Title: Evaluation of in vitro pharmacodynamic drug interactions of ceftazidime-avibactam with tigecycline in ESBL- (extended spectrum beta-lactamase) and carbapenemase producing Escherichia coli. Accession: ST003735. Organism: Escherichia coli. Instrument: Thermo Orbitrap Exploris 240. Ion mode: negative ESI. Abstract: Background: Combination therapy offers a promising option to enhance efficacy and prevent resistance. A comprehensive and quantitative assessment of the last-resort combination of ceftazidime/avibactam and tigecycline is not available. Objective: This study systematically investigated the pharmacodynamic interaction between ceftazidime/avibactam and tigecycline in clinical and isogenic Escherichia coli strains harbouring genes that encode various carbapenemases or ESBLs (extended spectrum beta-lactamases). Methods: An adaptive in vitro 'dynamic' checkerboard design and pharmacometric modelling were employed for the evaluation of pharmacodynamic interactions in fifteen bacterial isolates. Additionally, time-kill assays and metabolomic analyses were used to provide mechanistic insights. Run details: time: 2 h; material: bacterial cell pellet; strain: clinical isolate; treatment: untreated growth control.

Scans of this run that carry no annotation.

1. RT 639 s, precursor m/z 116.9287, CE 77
54.7163:20 99.9260:255 116.9288:999

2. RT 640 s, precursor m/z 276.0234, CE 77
55.9252:168 59.9999:164 81.0156:167 168.9940:614 171.0089:999 185.0242:301 226.9999:222 229.0141:275 252.2017:198

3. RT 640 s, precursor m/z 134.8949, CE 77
55.2166:39 99.9262:164 134.8950:999

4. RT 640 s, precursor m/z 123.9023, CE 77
95.1238:68 103.9390:50 113.9638:53 123.9023:999

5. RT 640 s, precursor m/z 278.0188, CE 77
58.2510:813 170.9892:999 246.1475:806 258.7645:693

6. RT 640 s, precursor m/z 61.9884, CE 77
45.9935:69 61.9885:999

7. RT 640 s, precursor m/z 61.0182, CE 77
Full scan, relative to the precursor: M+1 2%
56.0611:5 61.0182:999

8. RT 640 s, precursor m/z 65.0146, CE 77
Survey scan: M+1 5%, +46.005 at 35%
46.3784:72 65.0147:999

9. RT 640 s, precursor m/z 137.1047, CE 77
93.0464:177 101.9399:115 119.0602:100 137.1048:999

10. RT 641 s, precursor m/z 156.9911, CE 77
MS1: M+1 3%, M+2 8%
45.0839:51 46.8835:56 50.8595:47 56.2536:62 59.0140:999 65.5257:68 81.7951:77 112.9229:62 121.1789:71

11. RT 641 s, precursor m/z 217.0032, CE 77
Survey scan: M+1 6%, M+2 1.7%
59.0140:999 77.9363:55 160.0971:53 174.9930:261

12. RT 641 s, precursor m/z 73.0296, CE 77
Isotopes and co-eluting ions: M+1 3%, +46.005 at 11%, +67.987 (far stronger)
43.8091:61 73.0297:999

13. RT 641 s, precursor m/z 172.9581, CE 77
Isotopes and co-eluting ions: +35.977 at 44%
76.9704:245 88.0850:57 154.9479:999

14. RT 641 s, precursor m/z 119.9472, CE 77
59.9945:92 61.9884:999

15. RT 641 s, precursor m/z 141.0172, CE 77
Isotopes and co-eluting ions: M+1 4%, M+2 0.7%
59.0140:999

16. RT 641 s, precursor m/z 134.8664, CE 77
92.8885:37 99.9261:173 134.8659:999

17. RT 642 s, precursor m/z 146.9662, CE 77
45.9936:40 61.9885:999

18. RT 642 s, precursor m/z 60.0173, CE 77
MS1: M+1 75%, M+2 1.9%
60.0173:999

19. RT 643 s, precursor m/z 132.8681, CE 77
82.3580:37 84.8527:34 106.2814:36 132.8683:999

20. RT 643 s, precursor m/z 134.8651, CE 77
58.0693:40 99.9261:135 134.8658:999

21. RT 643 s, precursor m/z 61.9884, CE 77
45.9936:63 61.9885:999

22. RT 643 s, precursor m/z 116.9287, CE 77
59.0139:36 87.0507:32 99.9261:363 116.9288:999

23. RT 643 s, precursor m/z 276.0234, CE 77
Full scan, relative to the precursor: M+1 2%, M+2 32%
168.9936:999 171.0092:950 185.0245:317 226.9989:275 229.0153:370 231.0304:220

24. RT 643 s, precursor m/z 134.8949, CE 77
50.2137:27 56.3708:30 81.2542:24 99.9261:161 122.3397:27 134.8949:999

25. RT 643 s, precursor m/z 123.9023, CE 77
55.2348:52 73.8744:51 75.7022:48 114.5950:49 123.9024:999

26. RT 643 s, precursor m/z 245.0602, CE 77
61.9883:507 69.0153:210 86.9218:206 129.1033:246 160.0829:999 171.1728:259

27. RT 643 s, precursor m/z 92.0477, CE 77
58.9092:179 65.0148:201 92.0475:999

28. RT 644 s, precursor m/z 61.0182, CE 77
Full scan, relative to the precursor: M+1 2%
61.0182:999

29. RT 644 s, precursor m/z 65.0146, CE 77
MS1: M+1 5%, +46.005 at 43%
65.0147:999

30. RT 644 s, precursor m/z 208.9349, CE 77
79.0032:838 102.8762:952 116.1093:999 142.9386:901

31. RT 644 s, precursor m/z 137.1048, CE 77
74.9829:105 99.9260:224 125.0214:108 137.1050:999

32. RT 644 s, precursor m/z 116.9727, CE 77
61.7867:78 68.3103:67 95.5450:80 99.9261:999

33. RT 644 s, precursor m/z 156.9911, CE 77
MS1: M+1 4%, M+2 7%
47.9075:45 59.0140:999 71.0563:48

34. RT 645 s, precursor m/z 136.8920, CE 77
99.9262:106 136.8919:999

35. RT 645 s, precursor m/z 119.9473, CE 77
45.9382:84 57.5918:92 58.2758:81 61.9885:999 70.1635:84 78.2262:102

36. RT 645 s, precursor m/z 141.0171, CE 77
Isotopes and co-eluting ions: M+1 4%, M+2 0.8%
59.0140:999

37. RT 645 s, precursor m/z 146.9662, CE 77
45.9936:45 61.9885:999

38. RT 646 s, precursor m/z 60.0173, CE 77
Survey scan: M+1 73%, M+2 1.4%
60.0173:999

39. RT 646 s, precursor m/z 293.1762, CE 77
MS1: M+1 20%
69.8851:103 100.0404:125 220.1473:663 221.1550:999 236.1067:677

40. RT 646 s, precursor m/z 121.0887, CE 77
45.7190:168 50.8329:150 55.1374:153 57.3125:137 61.8991:141 63.8136:200 121.0888:999

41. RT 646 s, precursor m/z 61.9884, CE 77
45.9936:65 61.9885:999

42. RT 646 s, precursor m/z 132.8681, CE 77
89.4239:50 132.8682:999

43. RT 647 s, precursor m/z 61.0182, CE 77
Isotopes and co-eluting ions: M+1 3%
61.0182:999

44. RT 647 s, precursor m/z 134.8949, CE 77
46.9172:27 99.9259:158 134.8949:999

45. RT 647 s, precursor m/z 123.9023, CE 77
72.1642:59 74.9064:63 92.4578:66 98.4822:62 104.4175:62 123.9024:999

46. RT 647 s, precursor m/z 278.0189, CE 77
70.3592:489 95.5433:699 115.8341:516 170.9884:664 173.0038:999 204.1517:556

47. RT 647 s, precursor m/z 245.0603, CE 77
55.0102:239 61.9885:772 67.9884:223 80.0837:201 160.0828:999 212.9619:231

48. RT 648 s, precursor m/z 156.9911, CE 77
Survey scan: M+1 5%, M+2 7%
59.0140:999 106.0112:46 146.9174:51

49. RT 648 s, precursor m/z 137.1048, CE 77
94.9809:179 99.9264:262 137.1048:999

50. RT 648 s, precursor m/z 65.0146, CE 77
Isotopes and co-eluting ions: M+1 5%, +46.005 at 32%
65.0147:999

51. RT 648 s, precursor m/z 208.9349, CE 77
52.9590:945 62.0501:905 96.9572:923 104.0117:886 117.0367:999 123.0100:880 156.0602:969 168.1295:884 195.1490:867 196.9799:953

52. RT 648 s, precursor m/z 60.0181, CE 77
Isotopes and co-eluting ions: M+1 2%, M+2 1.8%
59.0139:5 60.0173:999

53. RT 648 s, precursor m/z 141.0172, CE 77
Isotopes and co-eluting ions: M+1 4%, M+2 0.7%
59.0140:999

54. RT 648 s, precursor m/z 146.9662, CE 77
45.9936:42 61.9885:999

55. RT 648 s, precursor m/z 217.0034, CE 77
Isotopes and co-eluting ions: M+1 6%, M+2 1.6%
59.0140:999 174.9925:281 178.9454:42 211.8890:50 217.0036:75

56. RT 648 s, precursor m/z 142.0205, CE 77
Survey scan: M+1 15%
59.0139:900 60.0174:999 65.0837:89 74.7832:109 88.6802:106 127.2279:89

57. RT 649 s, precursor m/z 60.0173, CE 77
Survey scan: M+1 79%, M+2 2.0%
60.0173:999

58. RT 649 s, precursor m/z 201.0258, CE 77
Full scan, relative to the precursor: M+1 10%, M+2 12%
59.0140:999 91.0798:32 157.0359:60 201.0258:68

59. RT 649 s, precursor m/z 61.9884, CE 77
45.9935:64 61.9885:999

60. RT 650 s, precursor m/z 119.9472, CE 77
41.6607:78 52.7831:73 53.5546:69 55.1429:70 57.5608:71 61.9883:999 94.4618:79 115.7309:70
